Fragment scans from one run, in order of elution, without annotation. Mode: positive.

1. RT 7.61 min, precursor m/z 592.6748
Major (above 25% of base peak): m/z 592.6757
Minor (below 5%): m/z 109.0772 137.0757 283.2458 284.3202 307.1376 312.3184 340.3474 340.3825 589.3895 589.4328 589.4777 589.5507 590.4728

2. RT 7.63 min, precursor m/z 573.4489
Major (above 25% of base peak): m/z 317.1970 573.4476
Moderate (5-25%): m/z 318.2025 411.3558 412.3578 473.3527 570.4893 570.5660 571.4298 571.4643
Minor (below 5%): m/z 137.0369 195.0820 556.4688 570.4205

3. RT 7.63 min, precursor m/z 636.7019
Major (above 25% of base peak): m/z 636.7019
Moderate (5-25%): m/z 324.3542 352.3868 618.6905
Minor (below 5%): m/z 296.3253 325.3570 328.3479 353.3866 356.3764 380.4210 411.3573 619.6943 633.4915 634.4935

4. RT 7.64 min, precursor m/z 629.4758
Major (above 25% of base peak): m/z 629.4756
Moderate (5-25%): m/z 317.1979 319.2132 355.0622 373.2234 627.4932
Minor (below 5%): m/z 95.0552 160.0597 193.0660 284.9958 318.2014 374.2394 626.4753 626.5973

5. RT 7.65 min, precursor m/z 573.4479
Major (above 25% of base peak): m/z 317.1985 573.4474
Moderate (5-25%): m/z 95.0562 318.2039 319.2093 570.4975 570.5590 571.4606 571.5053
Minor (below 5%): m/z 123.0172 489.4210 556.5382 570.4207 571.2963

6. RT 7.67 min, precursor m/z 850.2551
Major (above 25% of base peak): m/z 299.0510 355.0613 356.0630 359.0217 371.0942
Moderate (5-25%): m/z 223.0471 284.9982 297.0690 357.0601 372.0953 373.0791 429.0848 430.0874 846.5682

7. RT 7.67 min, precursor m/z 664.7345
Major (above 25% of base peak): m/z 193.1015 352.3854 664.7334
Moderate (5-25%): m/z 237.0935 353.3875 395.1781 495.2611 551.3239 646.7206 661.4992 661.5775 662.5103
Minor (below 5%): m/z 338.3719 356.3821

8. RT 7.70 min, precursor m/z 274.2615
Major (above 25% of base peak): m/z 256.2500 274.2612
Moderate (5-25%): m/z 70.0336 106.0580 212.2229 254.2339 255.2412

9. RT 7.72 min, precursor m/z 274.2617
Major (above 25% of base peak): m/z 256.2491 274.2615
Moderate (5-25%): m/z 88.0471 106.0612 254.2378 255.2375

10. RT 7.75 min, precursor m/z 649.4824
Major (above 25% of base peak): m/z 649.4813
Moderate (5-25%): m/z 204.0941 468.3553 495.2633 551.3293 646.5002 646.5390 647.4669 647.5573
Minor (below 5%): m/z 222.1052 235.0792 439.1966 496.2664 607.3899

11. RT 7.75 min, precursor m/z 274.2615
Major (above 25% of base peak): m/z 274.2614
Moderate (5-25%): m/z 70.0320 88.0461 254.2367 256.2500

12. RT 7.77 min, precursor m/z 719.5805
Major (above 25% of base peak): m/z 719.5797
Moderate (5-25%): m/z 717.5721
Minor (below 5%): m/z 109.0757 133.0801 155.0867 280.2553 319.2115 607.3848 615.4937 659.4608 716.5139 716.5671 717.3973 717.4343

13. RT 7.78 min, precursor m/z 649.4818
Major (above 25% of base peak): m/z 495.2630 551.3255 649.4836
Moderate (5-25%): m/z 204.0936 439.2067 468.3514 469.3567 496.2654 552.3285 607.3959 646.5212 646.5726 647.4719 647.5460

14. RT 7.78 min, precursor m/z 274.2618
Major (above 25% of base peak): m/z 274.2625
Moderate (5-25%): m/z 88.0437 106.0593 148.0640 155.0650 230.2330 254.2345 256.2504

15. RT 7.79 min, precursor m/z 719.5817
Major (above 25% of base peak): m/z 719.5809
Minor (below 5%): m/z 111.0918 135.0940 237.0956 319.2139 495.2675 551.3251 607.3940 615.4534 615.4954 716.5389 716.5903 717.4392 717.5693

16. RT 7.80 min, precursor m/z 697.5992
Major (above 25% of base peak): m/z 109.0748 163.1268 191.1621 209.1723 417.3655 435.3778 453.3882
Moderate (5-25%): m/z 121.0770 181.1379 282.2719 399.3557 407.3451 425.3567 436.3807

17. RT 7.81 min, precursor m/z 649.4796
Major (above 25% of base peak): m/z 495.2625 608.4203 649.4796
Moderate (5-25%): m/z 204.0964 235.0792 439.2006 468.3562 551.3292 552.3318 607.3920 609.4274 646.5170 647.4880
Minor (below 5%): m/z 496.2668

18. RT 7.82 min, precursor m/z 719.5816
Major (above 25% of base peak): m/z 719.5814
Moderate (5-25%): m/z 717.5648
Minor (below 5%): m/z 109.0724 165.0693 280.2493 319.2153 321.1964 349.2188 607.3810 615.4949 616.4943 663.4573 716.5444 717.4401

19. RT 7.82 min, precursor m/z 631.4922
Major (above 25% of base peak): m/z 629.3723 631.4902
Moderate (5-25%): m/z 319.2153 474.3085 530.3776
Minor (below 5%): m/z 212.1103 313.2653 320.2166 375.2406 629.5084 629.5378

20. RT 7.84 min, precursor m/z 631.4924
Major (above 25% of base peak): m/z 629.3752 631.4901
Moderate (5-25%): m/z 180.0816 212.1106 319.2138 352.3885 375.2418 474.3100 530.3760 629.5002
Minor (below 5%): m/z 313.2640 320.2220 324.3552 531.3771

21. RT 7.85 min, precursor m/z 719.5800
Major (above 25% of base peak): m/z 719.5817
Moderate (5-25%): m/z 717.5779
Minor (below 5%): m/z 135.0902 151.0913 303.2564 433.2692 495.2574 495.3417 549.4533 551.3270 573.4442 615.5082 716.5802 717.4233

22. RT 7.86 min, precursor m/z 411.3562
Major (above 25% of base peak): m/z 411.3554
Moderate (5-25%): m/z 81.0395 95.0558 97.0724 109.0374 135.0922 145.0771 161.0733 162.0793 163.1265 175.0910 275.2621 276.2623 409.2135

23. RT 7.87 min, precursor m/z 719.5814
Major (above 25% of base peak): m/z 719.5817
Moderate (5-25%): m/z 717.5656
Minor (below 5%): m/z 349.1849 495.2671 551.3384 616.5007 657.5024 716.5640

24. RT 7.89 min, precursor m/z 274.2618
Major (above 25% of base peak): m/z 274.2612
Moderate (5-25%): m/z 88.0466 212.2215 254.2321 256.2529
Minor (below 5%): m/z 230.1212

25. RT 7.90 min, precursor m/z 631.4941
Major (above 25% of base peak): m/z 180.0826 319.2131 474.3113 530.3757 586.4397 631.4907
Moderate (5-25%): m/z 212.1119 324.3525 375.2443 475.3164 531.3770 587.4380 629.4990 629.5566

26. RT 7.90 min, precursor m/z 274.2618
Major (above 25% of base peak): m/z 274.2606
Moderate (5-25%): m/z 70.0331 88.0449 102.0647 106.0565 230.2310 254.2331 256.2528
Minor (below 5%): m/z 212.2194

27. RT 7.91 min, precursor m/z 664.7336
Major (above 25% of base peak): m/z 352.3859 664.7337
Moderate (5-25%): m/z 353.3875 646.7180 661.5405 662.4930 662.5605
Minor (below 5%): m/z 95.0577 495.2748 551.3239 607.3905 647.7155 650.6477 661.4658

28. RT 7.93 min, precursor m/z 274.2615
Major (above 25% of base peak): m/z 274.2613
Moderate (5-25%): m/z 88.0448 106.0589 230.1223 254.2382 256.2508 272.2389
Minor (below 5%): m/z 102.0620 230.2349

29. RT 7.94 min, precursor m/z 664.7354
Major (above 25% of base peak): m/z 352.3872 664.7339
Moderate (5-25%): m/z 353.3876 646.7252 661.4655 661.5422 662.4789 662.5409 662.6006
Minor (below 5%): m/z 109.0743 356.3812 495.2567 647.7291 662.7155

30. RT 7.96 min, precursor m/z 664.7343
Major (above 25% of base peak): m/z 664.7340
Moderate (5-25%): m/z 352.3839 353.3892 646.7201 661.4645 661.5570 662.4747 662.5435 662.6020
Minor (below 5%): m/z 109.0748 356.3819 437.1852 439.1977 495.2639

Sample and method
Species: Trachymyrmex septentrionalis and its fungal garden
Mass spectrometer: impact HD
Sample: extract: dichloromethane:methanol 2:1; latitude and longitude as deposited: 34.59 N, 78.45 W; material: fungus garden
Study: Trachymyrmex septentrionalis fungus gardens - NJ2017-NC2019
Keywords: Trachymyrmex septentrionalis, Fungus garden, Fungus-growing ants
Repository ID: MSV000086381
